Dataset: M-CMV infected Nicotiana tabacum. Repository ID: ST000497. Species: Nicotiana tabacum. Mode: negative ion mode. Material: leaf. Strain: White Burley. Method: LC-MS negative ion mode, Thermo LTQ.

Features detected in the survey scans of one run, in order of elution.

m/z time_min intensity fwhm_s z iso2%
761.1 4.01 9.4e2 4 - -
265.2 4.02 5.2e3 2 1 -
387.2 4.02 4.9e3 2 1 -
479.3 4.02 9.9e2 2 - -
310.3 4.02 8.4e2 8 - -
843.4 4.02 7.2e2 5 - -
268.2 4.02 6.6e2 5 - -
821.4 4.03 3.7e3 5 1 -
390.4 4.03 1.4e3 3 - -
634.5 4.03 1.2e3 3 - -
619.6 4.03 7.0e2 2 - -
459.2 4.03 6.6e2 7 - -
291.1 4.03 4.0e3 2 1 -
481.2 4.03 1.7e3 3 - -
337.2 4.03 1.4e3 3 - -
312.2 4.03 1.2e3 2 - -
451.3 4.03 1.1e3 5 - -
542.8 4.03 8.7e2 3 - -
888.8 4.03 8.2e2 2 1 -
986.5 4.03 7.3e2 4 - -
277.1 4.04 2.8e3 2 1 -
967.2 4.04 2.3e3 1 1 -
474.5 4.04 1.8e3 2 - -
499.0 4.04 1.3e3 2 - -
247.0 4.04 8.9e2 15 - -
655.2 4.04 8.4e2 3 - -
723.0 4.04 7.5e2 6 - -
597.3 4.04 7.1e2 14 - -
541.3 4.04 7.1e2 6 - -
673.3 4.05 4.0e3 2 1 19
491.4 4.05 2.6e3 4 1 -
395.2 4.05 2.0e3 2 - -
430.3 4.05 1.8e3 2 - -
406.4 4.05 1.2e3 2 - -
513.3 4.05 1.0e3 7 - -
261.0 4.05 8.1e2 15 - -
407.3 4.05 7.7e2 6 - -
358.7 4.05 7.1e2 5 - -
237.0 4.06 1.4e3 6 - -
280.4 4.06 1.3e3 7 - -
517.5 4.06 1.2e3 3 - -
330.4 4.06 9.1e2 6 - -
518.5 4.06 9.0e2 8 - -
347.1 4.06 8.9e2 8 - -
309.2 4.06 7.8e2 6 - -
516.5 4.06 7.1e2 8 - -
535.4 4.06 6.7e2 11 - -
462.6 4.06 6.6e2 4 - -
182.1 4.07 1.7e3 10 - -
599.5 4.07 8.0e2 6 - -
366.3 4.07 7.9e2 4 - -
353.2 4.07 7.4e2 13 - -
658.3 4.07 7.0e2 4 - -
457.4 4.07 2.3e3 2 - -
285.2 4.07 1.8e3 2 1 -
564.4 4.07 1.3e3 3 - -
458.4 4.07 1.2e3 3 - -
212.2 4.07 1.1e3 15 - -
441.1 4.07 8.6e2 5 - -
838.2 4.07 8.4e2 2 - -
350.4 4.07 8.4e2 2 - -
556.6 4.07 6.6e2 4 - -
265.1 4.08 2.5e3 3 - -
303.2 4.08 1.6e3 4 - -
349.1 4.08 1.1e3 3 - -
357.3 4.08 1.0e3 3 - -
296.4 4.08 9.0e2 3 - -
305.1 4.08 8.7e2 11 - -
370.3 4.08 8.3e2 11 - -
354.1 4.08 8.2e2 5 - -
348.4 4.08 8.0e2 10 - -
578.1 4.08 7.1e2 8 - -
323.2 4.09 2.4e3 3 - -
473.4 4.09 1.6e3 5 - -
178.1 4.09 1.4e3 5 - -
264.2 4.09 1.3e3 8 - -
331.2 4.09 1.2e3 3 - -
340.3 4.09 9.9e2 2 - -
378.9 4.09 9.5e2 11 - -
645.6 4.09 9.4e2 3 - -
374.4 4.09 7.2e2 15 - -
689.3 4.09 7.1e2 5 - -
476.6 4.09 6.7e2 6 - -
463.3 4.09 6.6e2 9 - -
316.3 4.09 6.5e2 2 - -
281.2 4.10 5.4e3 4 1 -
867.7 4.10 2.9e3 3 - -
250.9 4.10 2.6e3 17 - -
715.2 4.10 1.7e3 5 1 -
273.0 4.10 1.5e3 6 - -
220.1 4.10 1.4e3 2 - -
568.7 4.10 9.2e2 5 1 -
304.2 4.10 6.6e2 7 - -
356.7 4.11 1.5e3 10 - -
335.3 4.11 1.2e3 3 - -
272.5 4.11 1.2e3 4 - -
399.3 4.11 1.1e3 5 - -
393.3 4.11 9.2e2 1 - -
581.3 4.11 7.4e2 5 - -
439.2 4.11 6.9e2 11 - -
